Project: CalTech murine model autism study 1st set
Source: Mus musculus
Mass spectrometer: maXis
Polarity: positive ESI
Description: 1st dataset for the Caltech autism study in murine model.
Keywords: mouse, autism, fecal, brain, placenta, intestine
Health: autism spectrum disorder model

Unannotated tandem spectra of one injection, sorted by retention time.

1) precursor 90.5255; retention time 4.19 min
87.003 (100), 88.023 (53), 79.017 (30), 82.995 (10), 79.049 (10), 77.998 (8)

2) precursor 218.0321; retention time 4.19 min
98.973 (100), 177.005 (43), 195.011 (43), 157.121 (36), 192.020 (34), 116.991 (28), 199.936 (21), 137.012 (20), 158.008 (20), 212.992 (19), 141.015 (18), 128.986 (17), 176.022 (15)

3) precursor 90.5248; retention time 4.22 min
88.023 (100), 87.003 (74), 79.017 (42), 78.001 (13), 83.997 (5)

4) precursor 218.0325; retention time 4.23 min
159.008 (100), 158.022 (95), 135.924 (74), 177.999 (74), 190.011 (67), 116.963 (64), 177.007 (62), 198.079 (62), 120.078 (60), 174.967 (60), 212.986 (57), 98.975 (50), 134.929 (48), 211.964 (43)

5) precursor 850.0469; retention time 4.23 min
808.001 (100), 850.050 (38), 675.981 (17), 808.994 (12), 563.963 (8), 185.091 (7), 568.962 (7), 833.249 (6), 676.986 (6), 832.753 (6), 705.934 (6), 374.013 (5), 807.892 (5), 809.987 (5)

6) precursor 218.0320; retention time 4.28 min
195.016 (100), 135.121 (64), 177.029 (45), 172.079 (43), 116.986 (39), 159.002 (38), 176.976 (34), 181.114 (34), 200.088 (34), 212.989 (34), 127.087 (33), 152.978 (31), 123.042 (30), 121.029 (28)

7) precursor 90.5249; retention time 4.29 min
88.021 (100), 87.004 (92), 79.017 (88), 77.999 (25), 86.014 (11), 82.996 (9), 81.958 (9)

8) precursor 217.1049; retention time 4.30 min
217.104 (100), 155.976 (19), 177.018 (10), 193.970 (10), 153.008 (10), 150.966 (9), 174.867 (9), 133.099 (9), 182.994 (9), 199.128 (8), 206.025 (8), 116.985 (8), 173.980 (7), 140.984 (7)

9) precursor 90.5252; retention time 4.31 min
88.023 (100), 87.003 (59), 79.017 (58), 77.999 (23), 77.011 (9), 81.937 (6), 87.100 (6)

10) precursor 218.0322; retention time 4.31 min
98.974 (100), 202.068 (50), 195.023 (46), 190.119 (38), 98.128 (37), 158.004 (35), 173.996 (33), 182.058 (33), 212.997 (33), 127.062 (32), 195.058 (32), 165.910 (30), 159.077 (29), 183.103 (26)

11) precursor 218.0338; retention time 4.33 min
123.049 (100), 195.015 (96), 150.979 (89), 157.029 (65), 140.005 (63), 98.974 (59), 173.981 (57), 194.942 (57), 197.995 (54), 176.104 (48), 193.097 (46), 195.951 (46), 110.073 (43), 134.998 (41)

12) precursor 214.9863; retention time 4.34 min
191.972 (100), 173.961 (48), 132.958 (33), 142.954 (31), 209.978 (27), 156.962 (17), 148.970 (16), 157.089 (16), 133.928 (14), 150.964 (14), 115.074 (13), 133.099 (13), 149.929 (13), 111.985 (12)

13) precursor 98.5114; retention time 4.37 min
87.004 (100), 96.008 (86), 82.995 (50), 77.998 (27), 77.001 (23), 86.004 (21), 95.944 (18)

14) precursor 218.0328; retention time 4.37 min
158.010 (100), 116.980 (82), 174.987 (79), 133.952 (54), 153.006 (53), 155.001 (53), 98.975 (46), 203.934 (44), 176.970 (42), 130.982 (40), 146.029 (40), 195.019 (40), 139.003 (32), 216.068 (30)

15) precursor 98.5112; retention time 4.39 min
96.009 (100), 87.003 (84), 77.016 (27), 87.070 (26), 95.031 (18)

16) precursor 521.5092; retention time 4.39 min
498.491 (100), 498.986 (19), 519.203 (18), 507.504 (17), 150.973 (16), 377.680 (15), 386.478 (15), 389.836 (14), 458.257 (14), 328.958 (13), 501.054 (13), 480.496 (13), 453.951 (12), 115.087 (12)

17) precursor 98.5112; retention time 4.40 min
87.004 (100), 97.008 (18), 82.014 (14), 96.009 (14)

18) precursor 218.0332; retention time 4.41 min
195.020 (100), 194.975 (83), 143.014 (80), 158.011 (75), 195.952 (75), 158.990 (72), 159.009 (70), 208.095 (68), 193.992 (65), 155.105 (62), 159.097 (60), 192.012 (60), 177.002 (52), 105.034 (48)

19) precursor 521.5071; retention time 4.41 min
507.498 (100), 498.496 (60), 499.004 (16), 84.042 (15), 175.987 (14), 518.685 (13), 441.312 (12), 444.113 (12), 498.692 (12), 157.009 (12), 292.118 (12), 401.952 (12), 433.949 (12), 285.102 (11)

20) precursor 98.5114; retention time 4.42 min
87.003 (100), 96.008 (54), 79.015 (25), 86.008 (21), 81.073 (20)

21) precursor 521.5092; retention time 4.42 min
498.493 (100), 507.494 (17), 507.996 (16), 330.691 (15), 485.205 (14), 325.147 (12), 487.430 (11), 515.255 (11), 266.932 (11), 257.083 (10), 261.105 (10), 421.275 (10), 451.492 (10), 515.790 (10)

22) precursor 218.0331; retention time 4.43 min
158.993 (100), 151.064 (59), 177.006 (47), 200.134 (44), 173.083 (43), 195.013 (41), 159.078 (39), 216.202 (39), 168.997 (35), 175.975 (35), 158.007 (33), 170.968 (33), 136.957 (32), 98.980 (31)

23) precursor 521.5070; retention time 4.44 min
498.495 (100), 507.500 (38), 518.619 (21), 518.306 (20), 489.503 (17), 499.477 (17), 508.003 (16), 442.480 (14), 502.204 (13), 509.994 (13), 498.987 (12), 519.223 (12), 182.053 (11), 298.816 (11)

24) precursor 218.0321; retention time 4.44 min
176.970 (100), 98.972 (87), 201.138 (84), 195.970 (82), 204.973 (69), 186.089 (67), 195.020 (67), 218.034 (64), 87.045 (62), 91.052 (62), 152.975 (62), 156.967 (62), 140.985 (60), 168.989 (60)

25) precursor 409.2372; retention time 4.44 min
409.239 (100), 110.070 (16), 120.079 (16), 322.180 (9), 209.101 (8), 86.097 (7), 129.101 (7), 233.071 (7), 340.205 (7), 233.164 (7), 216.138 (6), 256.172 (6), 273.932 (6), 320.137 (6)

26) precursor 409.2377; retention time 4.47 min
409.238 (100), 110.070 (17), 338.148 (14), 367.920 (12), 86.095 (11), 157.136 (11), 407.175 (11), 217.131 (10), 243.898 (10), 256.134 (9), 296.985 (9), 393.231 (9), 152.040 (9), 252.989 (9)

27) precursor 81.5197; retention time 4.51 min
79.018 (100), 76.514 (21), 76.492 (11), 77.511 (4)

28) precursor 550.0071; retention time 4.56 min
526.989 (100), 133.972 (26), 527.493 (19), 526.501 (19), 527.995 (16), 95.008 (14), 540.023 (12), 461.773 (12), 482.550 (12), 539.503 (11), 531.496 (11), 541.514 (10), 519.490 (10), 538.520 (10)

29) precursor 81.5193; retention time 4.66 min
79.018 (100), 76.514 (38), 78.978 (14)

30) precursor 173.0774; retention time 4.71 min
173.078 (100), 131.927 (18), 131.027 (10), 143.055 (10), 117.021 (9), 139.040 (9), 149.941 (9), 120.972 (8), 97.993 (8), 170.139 (7), 121.005 (6), 167.949 (6), 154.936 (6), 148.967 (6)

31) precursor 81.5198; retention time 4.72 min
79.018 (100), 76.514 (40)

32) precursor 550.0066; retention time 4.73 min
526.998 (100), 115.960 (34), 84.079 (32), 379.988 (26), 228.134 (22), 526.505 (21), 443.025 (18), 543.104 (18), 177.979 (17), 548.285 (17), 310.678 (15), 381.137 (15), 537.477 (15), 92.941 (14)

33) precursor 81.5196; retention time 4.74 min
79.016 (100), 76.514 (32), 80.014 (9)

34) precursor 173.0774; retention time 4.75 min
173.076 (100), 149.961 (15), 149.941 (14), 150.019 (13), 90.902 (13), 132.004 (11), 132.980 (11), 140.043 (11), 137.034 (10), 104.004 (10), 168.001 (10), 137.962 (9), 168.974 (9), 90.945 (8)

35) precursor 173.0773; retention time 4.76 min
173.077 (100), 155.974 (27), 149.000 (22), 149.938 (16), 149.958 (15), 150.007 (15), 160.045 (15), 131.922 (14), 121.004 (11), 94.034 (9), 132.963 (8), 117.016 (8), 109.099 (6)

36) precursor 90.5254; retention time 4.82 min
79.018 (100), 88.023 (96), 87.005 (72), 77.997 (29)

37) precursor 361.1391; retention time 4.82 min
361.141 (100), 273.125 (46), 301.120 (30), 255.110 (26), 283.106 (24), 333.145 (19), 184.094 (10), 359.126 (8), 227.115 (8), 274.122 (7), 206.008 (7), 256.112 (7), 302.120 (6), 199.082 (6)

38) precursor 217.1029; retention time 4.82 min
217.103 (100), 155.972 (25), 177.005 (20), 195.014 (18), 133.926 (18), 173.988 (13), 85.030 (13), 200.197 (12), 139.983 (10), 175.128 (10), 193.119 (10), 201.109 (10), 132.958 (8), 181.028 (7)

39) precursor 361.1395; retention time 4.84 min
361.141 (100), 273.120 (58), 213.102 (29), 275.128 (29), 255.120 (23), 232.050 (18), 163.074 (18), 343.135 (17), 199.083 (17), 183.089 (15), 212.023 (15), 214.107 (15), 274.125 (15), 338.006 (14)

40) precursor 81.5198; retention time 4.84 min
79.017 (100), 76.516 (33), 75.010 (18)

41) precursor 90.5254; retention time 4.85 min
87.004 (100), 88.023 (87), 79.017 (67), 90.524 (30), 88.527 (12), 87.505 (11), 88.693 (11)

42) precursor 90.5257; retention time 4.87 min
88.022 (100), 87.002 (68), 79.017 (24), 87.912 (9), 88.070 (7)

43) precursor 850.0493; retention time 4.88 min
807.997 (100), 850.051 (39), 809.003 (16), 655.973 (6), 693.997 (5), 838.258 (5), 675.982 (5), 436.946 (4), 676.023 (4), 581.976 (4), 359.915 (4), 670.001 (4), 339.937 (4), 779.612 (4)

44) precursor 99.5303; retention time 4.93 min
87.002 (100), 79.017 (70), 97.008 (40), 96.008 (40), 95.993 (25)

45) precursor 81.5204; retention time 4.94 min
79.017 (100), 76.513 (92)

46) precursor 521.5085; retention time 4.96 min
498.493 (100), 507.506 (55), 86.098 (18), 374.197 (16), 395.972 (14), 363.083 (13), 489.484 (13), 459.978 (13), 519.999 (13), 358.050 (12), 494.487 (12), 489.724 (12), 407.178 (11), 464.009 (11)

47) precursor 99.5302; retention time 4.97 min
87.003 (100), 96.008 (18), 90.945 (15)

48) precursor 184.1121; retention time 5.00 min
161.097 (100), 141.955 (86), 77.005 (74), 143.091 (69), 167.068 (68), 139.108 (52), 178.991 (51), 178.036 (48), 162.030 (46), 97.974 (43), 97.991 (43), 162.998 (43), 145.007 (42), 159.968 (42)

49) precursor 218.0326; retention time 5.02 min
98.975 (100), 177.008 (88), 183.097 (49), 203.050 (48), 206.091 (45), 164.029 (42), 193.927 (42), 193.974 (40), 181.021 (39), 210.941 (39), 158.987 (36), 166.945 (34), 200.914 (33), 99.047 (31)

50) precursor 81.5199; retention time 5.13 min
79.018 (100), 79.039 (9), 80.015 (8), 79.877 (3)

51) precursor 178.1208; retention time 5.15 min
178.123 (100), 130.999 (19), 119.049 (18), 127.017 (10), 140.997 (10), 128.044 (8), 169.012 (7), 123.913 (5), 159.023 (5), 97.991 (5)

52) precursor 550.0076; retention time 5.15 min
526.992 (100), 531.504 (31), 115.959 (29), 526.507 (21), 133.967 (15), 519.500 (15), 527.487 (15), 492.983 (12), 385.196 (11), 479.129 (10), 499.402 (10), 507.245 (10), 120.077 (10), 527.439 (10)

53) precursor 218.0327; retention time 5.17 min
195.019 (100), 138.128 (91), 180.932 (86), 98.975 (82), 158.008 (77), 171.987 (73), 134.882 (70), 213.011 (57), 192.955 (55), 154.937 (52), 174.982 (52), 176.974 (50), 195.976 (50), 80.944 (48)

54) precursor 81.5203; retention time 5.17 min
79.018 (100), 76.516 (11), 79.098 (8), 79.521 (8)

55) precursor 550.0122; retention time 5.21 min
526.991 (100), 519.505 (53), 527.498 (52), 115.957 (38), 527.995 (26), 362.055 (22), 132.104 (21), 525.241 (19), 490.849 (19), 396.785 (17), 526.690 (17), 519.000 (15), 419.973 (14), 538.498 (14)

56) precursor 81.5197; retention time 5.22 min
79.018 (100)

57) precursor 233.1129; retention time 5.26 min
233.114 (100), 215.084 (8), 199.004 (8), 193.014 (7), 197.153 (7), 174.051 (6), 171.103 (6), 218.119 (6), 141.089 (5), 147.039 (5), 139.075 (5), 165.006 (5), 188.020 (5), 125.028 (5)

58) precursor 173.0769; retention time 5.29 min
173.077 (100), 131.928 (27), 131.060 (13), 161.062 (12), 167.012 (11), 120.004 (11), 121.006 (9), 156.095 (9), 81.059 (8), 90.903 (8), 157.058 (8), 149.940 (8), 150.004 (8), 167.953 (8)

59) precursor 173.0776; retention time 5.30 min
173.077 (100), 150.012 (29), 132.004 (19), 128.105 (12), 158.000 (12), 113.967 (12), 139.013 (12), 164.983 (11), 100.993 (10), 149.937 (10), 131.928 (10), 132.964 (9), 151.939 (9), 130.990 (8)

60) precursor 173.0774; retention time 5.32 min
173.076 (100), 155.971 (14), 131.926 (11), 149.943 (9), 167.011 (9), 121.005 (9), 150.016 (6), 131.062 (6), 132.004 (6), 159.942 (6), 150.972 (5), 141.044 (5), 144.074 (4), 149.001 (4)

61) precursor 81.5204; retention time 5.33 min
79.017 (100), 76.513 (48), 79.101 (16)

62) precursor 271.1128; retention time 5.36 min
271.115 (100), 229.063 (11), 127.111 (9), 204.110 (9), 230.070 (8), 254.019 (8), 211.170 (8), 150.075 (7), 148.074 (7), 117.066 (6), 143.050 (6), 225.022 (6), 245.965 (6), 251.717 (6)

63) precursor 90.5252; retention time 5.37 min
88.022 (100), 87.004 (60), 77.998 (17), 79.014 (4)

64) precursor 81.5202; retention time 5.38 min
79.017 (100), 76.515 (15), 77.019 (8)

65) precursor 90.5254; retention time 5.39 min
88.023 (100), 87.002 (86), 79.018 (43), 78.000 (14)

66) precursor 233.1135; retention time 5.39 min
233.113 (100), 213.025 (19), 127.866 (16), 149.937 (16), 166.945 (11), 190.094 (10), 150.049 (9), 197.084 (9), 170.928 (8), 187.990 (8), 163.009 (8), 229.967 (7), 117.998 (7), 197.032 (6)

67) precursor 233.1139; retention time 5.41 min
233.113 (100), 191.029 (14), 190.946 (10), 211.110 (10), 130.998 (7), 116.001 (7), 167.948 (7), 213.034 (7), 194.034 (6), 175.112 (6), 176.994 (6), 159.006 (6), 229.999 (5), 80.950 (5)

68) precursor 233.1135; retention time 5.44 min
233.114 (100), 192.947 (14), 121.016 (13), 188.968 (12), 149.010 (11), 220.051 (11), 161.982 (11), 170.008 (10), 218.003 (10), 173.082 (10), 191.022 (10), 191.967 (9), 93.072 (8), 161.065 (8)

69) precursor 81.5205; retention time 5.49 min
79.018 (100), 76.514 (97)

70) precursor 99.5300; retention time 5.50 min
88.021 (100), 77.998 (75), 87.005 (62), 79.018 (47), 88.002 (37), 96.002 (30), 81.067 (21), 86.949 (15)

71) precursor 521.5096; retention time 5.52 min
498.493 (100), 507.504 (60), 498.995 (27), 462.240 (14), 507.399 (14), 328.958 (13), 511.025 (12), 414.972 (12), 392.099 (11), 286.176 (10), 422.740 (10), 498.424 (10), 321.923 (10), 320.916 (9)

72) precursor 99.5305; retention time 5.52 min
87.003 (100), 88.020 (42), 78.000 (26), 96.009 (25)

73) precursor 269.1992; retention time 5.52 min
269.199 (100), 226.146 (98), 211.124 (93), 172.930 (16), 256.964 (15), 219.983 (15), 245.065 (14), 234.138 (13), 168.080 (12), 226.067 (12), 191.060 (12), 192.163 (10), 142.951 (10), 187.000 (10)

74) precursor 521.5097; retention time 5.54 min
498.494 (100), 507.492 (39), 508.009 (24), 451.495 (16), 510.001 (13), 357.218 (12), 402.985 (12), 299.097 (10), 486.248 (10), 512.225 (10), 473.949 (9), 395.485 (9), 230.124 (9), 275.941 (8)

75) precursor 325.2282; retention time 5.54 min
325.229 (100), 86.092 (21), 233.160 (16), 296.035 (13), 264.022 (12), 304.022 (10), 227.940 (9), 119.073 (9), 301.013 (9), 98.983 (8), 181.999 (8), 303.941 (8), 151.973 (8), 304.992 (8)

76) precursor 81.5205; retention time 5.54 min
79.018 (100), 76.515 (32), 75.010 (10), 76.499 (9)

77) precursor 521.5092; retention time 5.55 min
498.489 (100), 507.497 (54), 510.014 (15), 504.023 (14), 498.991 (14), 368.191 (13), 253.048 (12), 478.715 (11), 499.509 (11), 134.996 (10), 293.942 (10), 343.248 (10), 480.944 (9), 207.942 (9)

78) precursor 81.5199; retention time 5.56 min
79.018 (100), 78.935 (7), 79.108 (2)

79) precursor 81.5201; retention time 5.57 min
79.017 (100), 76.510 (16), 75.010 (11)

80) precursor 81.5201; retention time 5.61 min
79.018 (100), 76.516 (24), 79.517 (8)

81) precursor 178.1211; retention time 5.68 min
178.120 (100), 155.033 (14), 143.014 (9), 153.930 (9), 131.078 (9), 136.958 (8), 136.064 (8), 119.047 (7), 132.004 (6), 157.129 (6), 170.017 (6), 135.924 (4)

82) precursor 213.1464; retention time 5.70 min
213.143 (100), 195.127 (29), 191.973 (14), 172.020 (11), 132.956 (11), 155.102 (10), 180.078 (10), 133.961 (9), 196.128 (9), 199.068 (9), 123.032 (9), 143.994 (9), 172.959 (8), 125.986 (8)

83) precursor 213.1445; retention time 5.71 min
213.145 (100), 131.931 (13), 125.985 (11), 149.939 (9), 160.974 (8), 123.058 (7), 172.954 (7), 149.015 (7), 173.120 (7), 128.988 (6), 143.037 (6), 185.079 (6), 189.024 (5), 203.110 (5)

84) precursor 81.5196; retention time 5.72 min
79.018 (100), 78.985 (3), 79.069 (3)

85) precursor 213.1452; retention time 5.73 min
213.146 (100), 195.123 (25), 132.956 (24), 125.983 (22), 126.989 (16), 190.990 (15), 211.069 (14), 84.958 (14), 149.940 (12), 125.108 (11), 171.965 (11), 172.949 (11), 127.113 (11), 170.072 (11)

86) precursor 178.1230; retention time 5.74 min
178.120 (100), 119.048 (16), 98.974 (11), 120.050 (9), 99.044 (9), 115.961 (6), 149.091 (5), 91.107 (5), 159.009 (4), 103.907 (4)

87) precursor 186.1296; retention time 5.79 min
163.114 (100), 164.028 (42), 146.018 (32), 98.975 (25), 127.098 (22), 186.128 (20), 144.027 (20), 163.020 (18), 176.024 (17), 181.118 (16), 145.106 (13), 176.047 (12), 139.960 (12), 170.004 (12)

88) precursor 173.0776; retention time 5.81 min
173.078 (100), 149.943 (25), 131.931 (21), 150.013 (11), 84.959 (8), 106.022 (7), 155.071 (7), 161.011 (7), 134.141 (6), 167.953 (6), 169.017 (6), 119.009 (5), 130.932 (5), 132.879 (5)

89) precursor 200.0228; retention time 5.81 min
98.975 (100), 176.022 (43), 116.983 (34), 177.008 (22), 140.000 (20), 195.967 (17), 159.008 (17), 195.014 (15), 169.085 (13), 157.998 (12), 158.967 (12), 183.988 (9), 118.949 (6)

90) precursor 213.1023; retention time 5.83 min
213.104 (100), 131.929 (35), 129.982 (23), 195.115 (20), 169.058 (17), 158.934 (13), 172.982 (13), 191.968 (13), 135.061 (12), 125.961 (12), 167.033 (12), 167.947 (10), 136.116 (9), 143.994 (9)

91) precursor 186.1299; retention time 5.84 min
163.114 (100), 98.974 (19), 145.101 (18), 164.027 (16), 164.116 (14), 186.129 (13), 181.121 (12), 125.981 (10), 172.060 (9), 110.048 (9), 121.005 (9), 163.014 (8), 155.145 (7), 90.043 (7)
